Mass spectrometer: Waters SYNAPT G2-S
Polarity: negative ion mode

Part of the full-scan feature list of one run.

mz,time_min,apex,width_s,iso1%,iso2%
303.138,6.18,1.1e3,4,-,-
393.064,6.18,8.6e2,6,-,-
440.251,6.18,7.4e2,7,-,-
742.316,6.18,6.8e2,5,-,-
590.239,6.18,6.4e2,9,-,-
615.335,6.18,5.3e2,10,-,-
535.241,6.18,5.2e2,5,-,-
874.425,6.19,2.8e3,5,45,-
552.264,6.19,1.5e3,6,-,-
904.359,6.19,1.2e3,5,-,-
773.376,6.19,7.1e2,6,52,-
283.264,6.19,7.0e2,51,-,-
561.792,6.19,6.6e2,6,75,-
191.075,6.19,6.6e2,4,-,-
575.287,6.19,6.6e2,4,-,-
444.245,6.19,4.9e2,8,-,-
415.220,6.19,4.9e2,11,-,-
315.136,6.21,1.8e3,5,-,-
947.455,6.21,6.6e2,6,-,-
776.367,6.21,6.4e2,7,-,-
470.262,6.21,5.0e2,8,-,-
890.440,6.21,5.0e2,6,47,-
363.181,6.21,4.9e2,9,-,-
550.188,6.21,4.7e2,11,-,-
900.467,6.21,4.5e2,9,-,-
385.187,6.23,3.5e3,6,18,-
381.106,6.23,3.5e3,4,-,-
545.278,6.23,2.7e3,8,-,-
403.088,6.23,1.9e3,4,-,-
163.061,6.23,1.5e3,4,-,-
343.140,6.23,1.5e3,4,-,-
525.270,6.23,1.3e3,4,-,-
344.655,6.23,1.2e3,5,-,-
806.362,6.23,1.2e3,7,54,-
453.175,6.23,9.5e2,9,-,-
690.317,6.23,9.1e2,5,-,-
615.279,6.23,8.2e2,10,45,-
1163.577,6.26,1.9e3,5,57,-
482.201,6.26,1.7e3,11,23,-
527.282,6.26,7.9e2,6,-,-
